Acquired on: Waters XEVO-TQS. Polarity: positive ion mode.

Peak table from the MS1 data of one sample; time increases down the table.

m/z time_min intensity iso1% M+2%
160.513 2.77 1.9e6 - -
251.699 2.77 1.8e6 - -
134.322 2.77 1.8e6 - -
131.376 2.80 6.3e6 - -
84.818 2.80 4.1e6 - -
118.312 2.80 3.2e6 - -
224.421 2.80 3.2e6 - -
221.283 2.84 2.8e6 - -
166.085 2.84 2.7e6 - -
292.936 2.84 2.6e6 - -
222.564 2.84 2.5e6 - -
222.692 2.84 2.3e6 - -
199.191 2.84 2.1e6 - -
111.011 2.87 1.8e7 - -
111.139 2.87 1.8e7 - -
111.203 2.87 1.7e7 - -
110.947 2.87 1.6e7 - -
111.075 2.87 1.6e7 - -
110.883 2.87 1.5e7 - -
110.563 2.87 1.0e7 - -
111.972 2.87 9.4e6 - -
112.228 2.87 9.0e6 - -
112.100 2.87 8.6e6 - -
111.908 2.87 8.2e6 - -
112.036 2.87 8.1e6 - -
112.164 2.87 7.6e6 - -
111.652 2.87 7.0e6 - -
112.356 2.87 5.5e6 - -
112.804 2.87 5.2e6 - -
112.932 2.87 5.2e6 - -
111.588 2.87 4.8e6 - -
112.740 2.87 4.5e6 - -
111.460 2.87 4.0e6 - -
122.026 2.87 3.7e6 - -
292.872 2.87 2.3e6 - -
121.642 2.87 2.3e6 - -
252.147 2.87 1.9e6 - -
109.090 2.87 1.8e6 - -
130.608 2.91 1.9e7 - -
111.844 2.91 7.1e6 - -
126.061 2.91 7.0e6 - -
126.317 2.91 5.2e6 - -
125.805 2.91 5.0e6 - -
133.809 2.91 3.3e6 - -
149.243 2.91 2.9e6 - -
138.869 2.91 2.5e6 - -
150.972 2.91 2.4e6 - -
134.066 2.91 2.3e6 - -
177.099 2.91 2.3e6 - -
112.676 2.94 4.8e6 - -
177.547 2.94 3.5e6 - -
117.671 2.94 3.0e6 - -
195.221 2.94 2.9e6 - -
170.631 2.94 2.6e6 - -
198.935 2.94 2.1e6 - -
220.835 2.97 3.2e6 - -
194.837 2.97 3.2e6 - -
122.154 2.97 3.1e6 - -
161.218 2.97 3.0e6 - -
122.218 2.97 3.0e6 - -
164.356 2.97 2.7e6 - -
176.779 2.97 2.6e6 - -
223.268 2.97 2.6e6 - -
163.779 2.97 2.1e6 - -
117.864 3.01 2.5e6 - -
224.485 3.01 2.1e6 - -
166.021 3.01 2.1e6 - -
453.452 3.01 2.0e6 - -
130.928 3.04 2.8e7 - -
130.800 3.04 2.7e7 - -
130.864 3.04 2.6e7 - -
130.992 3.04 2.3e7 - -
130.672 3.04 2.3e7 - -
130.543 3.04 1.5e7 - -
128.174 3.04 7.2e6 - -
128.430 3.04 4.7e6 - -
128.494 3.04 3.3e6 - -
129.775 3.04 3.3e6 - -
233.834 3.04 2.9e6 - -
87.572 3.04 2.5e6 - -
113.637 3.04 2.5e6 - -
121.898 3.04 2.2e6 - -
129.327 3.04 2.1e6 - -
292.615 3.04 1.9e6 - -
130.736 3.08 2.6e7 - -
131.120 3.08 2.5e7 - -
131.056 3.08 2.4e7 - -
131.248 3.08 2.0e7 - -
131.184 3.08 1.9e7 - -
125.933 3.08 5.5e6 - -
125.676 3.08 3.8e6 - -
293.000 3.08 3.4e6 - -
234.090 3.08 3.3e6 - -
117.736 3.08 2.7e6 - -
153.277 3.08 2.6e6 - -
139.125 3.08 2.3e6 - -
177.035 3.08 2.1e6 - -
138.933 3.08 2.0e6 - -
87.252 3.11 9.1e6 - -
86.996 3.11 7.8e6 - -
86.868 3.11 6.8e6 - -
86.676 3.11 6.6e6 - -
125.740 3.11 3.8e6 - -
138.804 3.11 2.9e6 - -
149.307 3.11 2.6e6 - -
293.320 3.11 2.5e6 - -
97.242 3.11 2.1e6 - -
170.759 3.14 4.8e6 - -
148.794 3.14 4.2e6 - -
217.185 3.14 4.1e6 - -
148.730 3.14 3.8e6 - -
216.801 3.14 3.1e6 - -
121.834 3.14 3.0e6 - -
97.947 3.14 2.9e6 - -
216.865 3.14 2.8e6 - -
148.538 3.14 2.6e6 - -
134.194 3.14 2.5e6 - -
118.376 3.14 2.4e6 - -
150.844 3.18 5.7e6 - -
150.780 3.18 5.4e6 - -
152.637 3.18 5.3e6 - -
149.755 3.18 5.1e6 - -
150.716 3.18 5.1e6 - -
151.036 3.18 4.7e6 - -
150.267 3.18 4.6e6 - -
151.100 3.18 4.5e6 - -
150.011 3.18 4.5e6 - -
150.331 3.18 4.1e6 - -
152.893 3.18 3.5e6 - -
148.602 3.18 2.8e6 - -
153.085 3.18 2.5e6 - -
146.169 3.18 2.4e6 - -
194.581 3.18 1.8e6 - -
224.229 3.21 3.9e6 - -
149.627 3.21 3.8e6 - -
160.706 3.21 3.3e6 - -
193.748 3.21 3.2e6 - -
181.966 3.21 2.4e6 - -
198.807 3.21 2.1e6 - -
181.646 3.25 3.4e6 - -
239.341 3.25 3.2e6 - -
292.808 3.25 2.2e6 - -
220.579 3.25 2.1e6 - -
122.795 3.25 1.6e6 - -
194.453 3.28 2.7e6 - -
134.258 3.28 2.4e6 - -
138.676 3.28 2.3e6 - -
179.148 3.28 2.1e6 - -
140.021 3.28 2.0e6 - -
170.695 3.31 3.5e6 - -
222.820 3.31 3.2e6 - -
138.869 3.31 3.0e6 - -
145.849 3.31 2.6e6 - -
177.099 3.31 2.4e6 - -
233.514 3.31 2.2e6 - -
293.256 3.35 3.3e6 - -
149.563 3.35 3.1e6 - -
239.085 3.35 2.7e6 - -
179.276 3.35 2.3e6 - -
160.577 3.35 2.2e6 - -
113.573 3.35 2.2e6 - -
145.913 3.35 1.8e6 - -
130.864 3.38 1.7e7 - -
130.800 3.38 1.6e7 - -
130.672 3.38 1.5e7 - -
87.124 3.38 8.0e6 - -
87.188 3.38 7.9e6 - -
86.932 3.38 6.6e6 - -
87.060 3.38 6.3e6 - -
223.012 3.38 3.1e6 - -
222.948 3.38 2.6e6 - -
131.120 3.42 2.0e7 - -
131.184 3.42 1.7e7 - -
130.992 3.42 1.5e7 - -
131.056 3.42 1.5e7 - -
131.312 3.42 1.5e7 - -
131.376 3.42 1.2e7 - -
84.690 3.42 5.4e6 - -
85.139 3.42 4.5e6 - -
85.331 3.42 3.6e6 - -
85.267 3.42 3.3e6 - -
130.287 3.42 3.3e6 - -
239.277 3.42 2.8e6 - -
222.884 3.42 2.6e6 - -
233.578 3.42 2.5e6 - -
129.263 3.42 2.5e6 - -
238.765 3.42 2.3e6 - -
239.021 3.42 2.2e6 - -
238.893 3.42 2.1e6 - -
131.248 3.45 1.7e7 - -
131.440 3.45 8.8e6 - -
87.316 3.45 6.4e6 - -
134.066 3.45 4.1e6 - -
160.642 3.45 4.0e6 - -
280.450 3.45 3.7e6 - -
234.090 3.45 3.2e6 - -
151.292 3.45 3.1e6 - -
161.282 3.45 3.0e6 - -
148.666 3.45 2.8e6 - -
193.620 3.45 2.7e6 - -
